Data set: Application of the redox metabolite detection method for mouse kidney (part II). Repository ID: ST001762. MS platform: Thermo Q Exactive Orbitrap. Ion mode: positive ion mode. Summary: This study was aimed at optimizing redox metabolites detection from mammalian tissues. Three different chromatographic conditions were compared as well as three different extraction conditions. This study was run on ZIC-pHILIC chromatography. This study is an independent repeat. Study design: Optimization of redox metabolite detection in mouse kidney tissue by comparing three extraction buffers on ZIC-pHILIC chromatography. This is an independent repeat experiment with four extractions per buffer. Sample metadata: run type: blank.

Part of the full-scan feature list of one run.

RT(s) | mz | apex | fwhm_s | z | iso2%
8 | 139.123 | 3.3e7 | 4 | 1 | -
8 | 125.107 | 1.3e7 | 4 | 1 | -
8 | 85.076 | 5.7e6 | 6 | - | -
8 | 196.181 | 5.4e6 | 16 | 1 | -
8 | 226.191 | 5.0e6 | 16 | 1 | -
8 | 135.102 | 4.6e6 | 106 | - | -
8 | 327.008 | 4.4e6 | 4 | 1 | 100
8 | 191.164 | 3.9e6 | 106 | 1 | -
8 | 129.139 | 2.9e6 | 4 | - | -
8 | 194.165 | 2.8e6 | 15 | - | -
8 | 168.150 | 2.7e6 | 17 | - | -
8 | 167.154 | 2.6e6 | 9 | - | -
8 | 153.139 | 2.4e6 | 16 | - | -
8 | 157.170 | 2.3e6 | 15 | - | -
8 | 161.096 | 2.3e6 | 4 | - | -
8 | 304.248 | 1.8e6 | 4 | - | -
8 | 199.169 | 1.6e6 | 4 | - | -
8 | 83.060 | 1.6e6 | 4 | - | -
8 | 88.076 | 1.6e6 | 4 | - | -
8 | 177.127 | 1.6e6 | 4 | - | -
8 | 183.078 | 1.6e6 | 4 | - | -
8 | 279.159 | 1.6e6 | 87 | - | -
8 | 331.002 | 1.5e6 | 4 | - | -
8 | 199.180 | 1.5e6 | 106 | - | -
8 | 72.081 | 1.4e6 | 4 | - | -
8 | 195.102 | 1.4e6 | 4 | - | -
8 | 236.222 | 1.3e6 | 48 | - | -
8 | 208.181 | 1.3e6 | 10 | - | -
8 | 249.185 | 1.3e6 | 6 | - | -
8 | 128.118 | 1.3e6 | 4 | - | -
8 | 198.160 | 1.2e6 | 15 | - | -
8 | 159.117 | 1.1e6 | 4 | - | -
8 | 170.165 | 1.1e6 | 6 | - | -
8 | 158.096 | 9.7e5 | 74 | - | -
8 | 100.112 | 9.2e5 | 4 | - | -
8 | 219.174 | 8.5e5 | 6 | - | -
8 | 253.180 | 8.1e5 | 4 | - | -
8 | 212.176 | 7.7e5 | 20 | - | -
8 | 195.160 | 7.5e5 | 4 | - | -
8 | 187.181 | 7.0e5 | 4 | - | -
8 | 253.238 | 6.9e5 | 15 | - | -
8 | 116.107 | 6.6e5 | 4 | - | -
8 | 98.096 | 6.4e5 | 10 | - | -
8 | 462.147 | 6.3e5 | 4 | - | -
8 | 198.197 | 6.3e5 | 10 | - | -
10 | 102.128 | 1.5e7 | 17 | - | -
10 | 75.100 | 1.3e7 | 15 | - | -
10 | 152.128 | 1.7e6 | 22 | - | -
10 | 122.096 | 1.5e6 | 20 | - | -
10 | 145.170 | 1.3e6 | 13 | - | -
10 | 173.201 | 1.3e6 | 10 | - | -
10 | 150.128 | 9.2e5 | 16 | - | -
10 | 136.112 | 9.2e5 | 4 | - | -
10 | 208.191 | 7.1e5 | 42 | - | -
10 | 413.341 | 6.2e5 | 13 | - | -
10 | 265.239 | 6.1e5 | 17 | - | -
14 | 312.228 | 3.1e7 | 31 | 1 | 1
14 | 456.307 | 4.1e6 | 31 | 1 | -
14 | 270.148 | 3.6e6 | 15 | 1 | -
14 | 225.207 | 2.3e6 | 16 | - | -
14 | 313.212 | 1.8e6 | 36 | 1 | -
14 | 183.162 | 1.2e6 | 15 | - | -
14 | 417.275 | 9.4e5 | 26 | - | -
14 | 267.174 | 9.4e5 | 26 | - | -
14 | 465.260 | 8.8e5 | 32 | - | -
14 | 382.270 | 8.8e5 | 16 | - | -
14 | 464.374 | 8.6e5 | 80 | 1 | -
14 | 398.217 | 8.2e5 | 47 | - | -
14 | 356.254 | 8.1e5 | 26 | - | -
14 | 351.228 | 6.4e5 | 39 | - | -
14 | 335.233 | 6.1e5 | 31 | - | -
16 | 74.096 | 2.6e8 | 26 | - | -
16 | 332.331 | 1.8e6 | 102 | 1 | -
16 | 479.312 | 1.0e6 | 38 | 1 | -
16 | 426.296 | 9.8e5 | 33 | - | -
16 | 476.395 | 8.4e5 | 29 | - | -
16 | 386.280 | 7.9e5 | 65 | - | -
17 | 314.244 | 9.3e6 | 35 | 1 | -
17 | 405.275 | 6.7e6 | 44 | 1 | -
17 | 386.265 | 2.3e6 | 26 | 1 | -
17 | 337.248 | 1.3e6 | 26 | 1 | -
17 | 165.139 | 7.4e5 | 17 | - | -
17 | 333.217 | 6.2e5 | 41 | - | -
19 | 252.137 | 1.5e6 | 23 | - | -
19 | 74.094 | 1.1e6 | 7 | - | -
19 | 212.084 | 6.7e5 | 12 | - | -
20 | 104.071 | 1.5e7 | 15 | - | -
20 | 356.279 | 1.2e6 | 105 | - | -
23 | 124.087 | 4.1e7 | 7 | - | -
23 | 85.076 | 2.1e6 | 7 | - | -
23 | 163.133 | 1.0e6 | 106 | - | -
24 | 155.154 | 8.8e5 | 6 | - | -
27 | 448.364 | 9.7e5 | 93 | - | -
29 | 104.071 | 1.7e7 | 6 | - | -
29 | 158.154 | 8.4e5 | 106 | - | -
30 | 382.222 | 8.3e5 | 97 | - | -
32 | 257.152 | 2.4e6 | 35 | - | -
32 | 170.096 | 9.3e5 | 102 | - | -
32 | 74.099 | 9.1e5 | 25 | - | -
32 | 212.106 | 8.3e5 | 26 | - | -
